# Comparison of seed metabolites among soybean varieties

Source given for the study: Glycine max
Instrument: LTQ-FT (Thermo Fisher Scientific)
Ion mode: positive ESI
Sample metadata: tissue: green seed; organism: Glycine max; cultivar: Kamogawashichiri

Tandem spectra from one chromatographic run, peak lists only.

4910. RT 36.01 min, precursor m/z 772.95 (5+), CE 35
  (941.64, 100)
  (942.36, 51)
  (929.76, 32)
  (753.75, 16)
  (905.16, 9)
  (937.95, 7)
  (923.78, 6)
  (934.67, 5)
  (937.05, 5)

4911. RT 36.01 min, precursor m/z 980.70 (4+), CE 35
  (1216.05, 100)
  (934.24, 57)
  (955.61, 44)
  (1274.52, 43)
  (956.51, 40)
  (1206.56, 38)
  (1216.90, 36)
  (1273.78, 27)
  (1265.32, 23)
  (1153.72, 21)
  (1275.51, 21)
  (1212.12, 21)
  (952.19, 20)
  (1202.20, 17)
  (1207.50, 17)
  (1268.53, 16)
  (1182.84, 16)
  (949.01, 16)

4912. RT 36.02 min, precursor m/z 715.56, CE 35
  (696.33, 100)
  (697.41, 31)
  (534.44, 17)
  (573.46, 14)
  (574.48, 6)

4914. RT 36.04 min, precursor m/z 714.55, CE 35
  (696.39, 100)
  (534.39, 17)
  (573.47, 16)
  (574.58, 4)

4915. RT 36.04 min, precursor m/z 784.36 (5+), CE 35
  (956.10, 100)
  (944.13, 14)
  (765.17, 8)

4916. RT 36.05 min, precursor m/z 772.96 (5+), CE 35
  (941.59, 100)
  (942.40, 58)
  (929.85, 36)
  (753.79, 12)
  (934.88, 8)
  (937.97, 7)
  (905.13, 7)
  (924.14, 5)
  (938.67, 4)

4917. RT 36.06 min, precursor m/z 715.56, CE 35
  (696.38, 100)
  (697.42, 28)
  (534.44, 15)
  (573.49, 14)
  (574.55, 5)
  (535.47, 4)

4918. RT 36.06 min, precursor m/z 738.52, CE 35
  (597.46, 100)
  (598.47, 34)

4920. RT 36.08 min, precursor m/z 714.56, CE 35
  (696.41, 100)
  (534.37, 18)
  (573.51, 15)
  (574.59, 6)

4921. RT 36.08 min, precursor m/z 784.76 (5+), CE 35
  (956.28, 100)
  (955.54, 17)
  (944.42, 14)
  (943.75, 13)
  (765.09, 9)
  (952.04, 6)
  (937.83, 5)

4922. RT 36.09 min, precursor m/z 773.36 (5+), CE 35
  (941.79, 100)
  (929.68, 20)
  (753.55, 7)
  (938.10, 7)
  (904.84, 6)
  (934.27, 5)
  (937.17, 4)

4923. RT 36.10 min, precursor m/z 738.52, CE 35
  (597.45, 100)
  (598.52, 34)

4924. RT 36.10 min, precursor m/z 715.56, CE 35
  (696.40, 100)
  (697.41, 29)
  (573.46, 17)
  (534.41, 16)
  (574.54, 7)
  (552.23, 5)

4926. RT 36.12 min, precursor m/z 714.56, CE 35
  (696.38, 100)
  (534.47, 18)
  (573.47, 18)
  (574.53, 5)

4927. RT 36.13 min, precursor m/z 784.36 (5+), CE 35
  (956.16, 100)
  (944.43, 15)
  (765.13, 9)
  (952.50, 8)
  (919.36, 5)
  (943.62, 5)
  (948.96, 5)

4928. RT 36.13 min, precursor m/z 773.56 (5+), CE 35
  (941.88, 100)
  (929.55, 15)
  (930.35, 7)
  (937.94, 7)
  (753.49, 6)
  (904.97, 5)

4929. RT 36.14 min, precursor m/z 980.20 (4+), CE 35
  (1273.99, 100)
  (955.95, 83)
  (934.29, 75)
  (1215.74, 66)
  (1216.54, 66)
  (1153.98, 41)
  (1154.91, 36)
  (1274.88, 34)
  (962.54, 33)
  (935.32, 31)
  (957.04, 29)
  (1212.07, 26)
  (1206.75, 26)
  (1210.00, 25)
  (1225.59, 24)
  (926.75, 23)
  (948.98, 23)
  (1217.29, 23)

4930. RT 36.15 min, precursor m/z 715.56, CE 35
  (696.36, 100)
  (697.42, 38)
  (534.40, 17)
  (573.50, 16)
  (574.56, 6)
  (535.43, 5)

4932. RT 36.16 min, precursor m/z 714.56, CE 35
  (696.33, 100)
  (573.46, 17)
  (534.49, 15)
  (574.55, 5)

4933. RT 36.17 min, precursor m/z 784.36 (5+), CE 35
  (956.50, 100)
  (955.77, 100)
  (943.96, 19)
  (765.08, 18)
  (944.80, 15)
  (952.24, 9)
  (938.10, 8)
  (952.99, 8)
  (951.46, 7)
  (919.02, 7)
  (759.49, 4)
  (948.70, 4)

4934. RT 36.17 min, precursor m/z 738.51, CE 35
  (597.53, 100)
  (598.50, 34)

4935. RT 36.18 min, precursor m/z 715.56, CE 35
  (696.37, 100)
  (697.45, 31)
  (534.42, 15)
  (573.47, 14)
  (574.54, 6)
  (535.42, 5)

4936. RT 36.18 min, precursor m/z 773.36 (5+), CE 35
  (941.86, 100)
  (929.68, 29)
  (941.19, 16)
  (942.80, 13)
  (938.16, 10)
  (753.82, 10)
  (905.66, 5)
  (935.12, 4)

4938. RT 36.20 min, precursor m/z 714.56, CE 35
  (696.40, 100)
  (534.35, 18)
  (573.52, 16)
  (574.51, 6)

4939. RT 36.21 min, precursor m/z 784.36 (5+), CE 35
  (956.12, 100)
  (944.42, 18)
  (764.91, 7)
  (952.28, 7)
  (943.65, 7)
  (919.38, 6)

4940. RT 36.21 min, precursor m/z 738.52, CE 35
  (597.46, 100)
  (598.44, 35)

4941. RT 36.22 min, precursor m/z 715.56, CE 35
  (696.41, 100)
  (697.44, 33)
  (534.38, 17)
  (573.52, 16)
  (574.54, 8)
  (535.50, 4)

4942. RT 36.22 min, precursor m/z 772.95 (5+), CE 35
  (941.97, 100)
  (929.85, 20)
  (941.15, 8)
  (753.68, 7)
  (938.44, 5)
  (937.83, 4)

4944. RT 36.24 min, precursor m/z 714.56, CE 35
  (696.38, 100)
  (534.37, 19)
  (573.52, 17)
  (574.55, 6)

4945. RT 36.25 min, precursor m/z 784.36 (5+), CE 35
  (956.21, 100)
  (943.79, 13)
  (944.61, 10)
  (765.04, 8)
  (955.40, 7)
  (952.24, 5)
  (919.40, 4)

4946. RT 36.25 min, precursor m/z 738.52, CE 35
  (597.46, 100)
  (598.48, 35)

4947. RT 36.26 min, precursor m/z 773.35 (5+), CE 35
  (941.94, 100)
  (930.27, 15)
  (929.57, 12)
  (941.22, 10)
  (753.56, 6)
  (924.03, 5)
  (938.72, 5)
  (934.85, 4)

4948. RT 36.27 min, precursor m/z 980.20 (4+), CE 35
  (934.07, 100)
  (1216.17, 98)
  (1274.27, 75)
  (1216.97, 72)
  (956.01, 58)
  (1206.61, 35)
  (1275.03, 32)
  (1215.44, 29)
  (1154.34, 27)
  (1258.99, 27)
  (934.89, 26)
  (951.30, 23)
  (1268.37, 23)
  (1211.60, 22)
  (957.12, 21)
  (931.06, 19)
  (954.81, 18)
  (1207.40, 17)

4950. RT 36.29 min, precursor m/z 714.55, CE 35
  (696.40, 100)
  (573.51, 19)
  (534.40, 15)
  (574.48, 5)

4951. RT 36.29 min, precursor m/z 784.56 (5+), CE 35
  (956.18, 100)
  (944.55, 16)
  (943.83, 14)
  (955.44, 14)
  (765.16, 8)
  (919.01, 6)
  (952.64, 5)
  (951.72, 4)

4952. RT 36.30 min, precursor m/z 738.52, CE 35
  (597.48, 100)
  (598.54, 34)

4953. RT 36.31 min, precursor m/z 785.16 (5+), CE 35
  (956.28, 100)
  (943.93, 17)
  (764.88, 9)
  (952.53, 8)
  (955.38, 8)
  (944.80, 7)
  (951.66, 5)

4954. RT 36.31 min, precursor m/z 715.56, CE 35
  (696.36, 100)
  (697.39, 32)
  (573.46, 16)
  (534.41, 15)
  (574.52, 6)
  (535.41, 4)

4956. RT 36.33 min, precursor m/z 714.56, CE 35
  (696.34, 100)
  (573.45, 17)
  (534.41, 16)
  (574.55, 6)

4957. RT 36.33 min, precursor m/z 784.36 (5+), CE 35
  (956.23, 100)
  (943.90, 15)
  (955.38, 7)
  (944.81, 7)
  (765.30, 5)
  (952.69, 5)
  (951.82, 5)

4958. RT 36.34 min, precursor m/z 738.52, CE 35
  (597.48, 100)
  (598.58, 34)

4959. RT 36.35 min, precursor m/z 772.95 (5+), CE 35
  (942.00, 100)
  (941.32, 25)
  (929.68, 17)
  (930.42, 10)
  (753.68, 8)
  (904.89, 6)
  (937.64, 6)
  (934.92, 5)
  (938.52, 5)

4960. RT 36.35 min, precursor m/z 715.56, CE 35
  (696.38, 100)
  (697.47, 36)
  (573.46, 18)
  (534.38, 17)
  (574.56, 7)
  (535.40, 5)
  (552.13, 4)

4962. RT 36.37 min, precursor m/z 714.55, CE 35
  (696.33, 100)
  (573.43, 18)
  (534.36, 16)
  (574.56, 6)

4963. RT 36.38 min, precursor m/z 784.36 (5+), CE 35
  (956.14, 100)
  (943.89, 18)
  (955.51, 12)
  (764.99, 8)
  (944.70, 6)
  (951.56, 6)
  (949.12, 6)
  (938.11, 5)
  (952.33, 4)

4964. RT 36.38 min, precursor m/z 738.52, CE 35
  (597.41, 100)
  (598.50, 33)

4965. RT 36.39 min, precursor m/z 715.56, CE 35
  (696.41, 100)
  (697.49, 31)
  (573.43, 18)
  (534.43, 16)
  (574.53, 7)
  (535.43, 5)

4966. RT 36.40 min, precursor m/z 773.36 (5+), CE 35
  (941.87, 100)
  (929.83, 17)
  (753.40, 7)
  (904.72, 5)
  (938.24, 5)
  (937.29, 4)
  (941.03, 4)

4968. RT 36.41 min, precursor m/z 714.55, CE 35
  (696.34, 100)
  (573.50, 20)
  (534.53, 14)
  (574.59, 7)

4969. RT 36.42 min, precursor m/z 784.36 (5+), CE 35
  (956.38, 100)
  (955.69, 68)
  (944.34, 23)
  (952.32, 11)
  (765.25, 10)
  (919.27, 10)
  (943.63, 10)
  (951.50, 7)
  (948.68, 7)
  (957.41, 6)
  (931.03, 6)
  (764.51, 5)
  (938.10, 4)

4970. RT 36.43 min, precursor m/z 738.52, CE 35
  (597.47, 100)
  (598.47, 35)

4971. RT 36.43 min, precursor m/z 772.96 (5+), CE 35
  (941.96, 100)
  (941.31, 26)
  (929.68, 19)
  (938.02, 6)
  (904.97, 5)
  (753.41, 5)
  (930.59, 5)
  (936.97, 4)

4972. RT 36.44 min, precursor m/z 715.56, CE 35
  (696.43, 100)
  (697.44, 38)
  (573.52, 20)
  (534.42, 17)
  (574.51, 8)
  (535.47, 5)
  (552.18, 4)

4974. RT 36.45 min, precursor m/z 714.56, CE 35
  (696.41, 100)
  (573.43, 18)
  (534.50, 15)
  (574.47, 7)

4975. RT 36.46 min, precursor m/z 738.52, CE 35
  (597.47, 100)
  (598.55, 33)

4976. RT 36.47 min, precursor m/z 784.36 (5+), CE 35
  (956.26, 100)
  (944.05, 16)
  (955.42, 12)
  (944.89, 6)
  (952.51, 6)
  (764.84, 6)
  (765.49, 5)
  (951.59, 5)
  (919.04, 4)

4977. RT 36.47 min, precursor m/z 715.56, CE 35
  (696.38, 100)
  (697.41, 34)
  (573.48, 19)
  (534.39, 15)
  (574.57, 8)
  (535.41, 6)
  (552.11, 5)

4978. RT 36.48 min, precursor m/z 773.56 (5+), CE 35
  (941.98, 100)
  (929.64, 16)
  (941.27, 11)
  (930.31, 10)
  (905.21, 8)
  (753.48, 6)
  (938.21, 5)
  (934.95, 4)

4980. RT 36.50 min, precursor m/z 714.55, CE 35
  (696.39, 100)
  (573.46, 19)
  (534.39, 15)
  (574.55, 7)

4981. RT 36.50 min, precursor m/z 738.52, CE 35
  (597.52, 100)
  (598.53, 34)
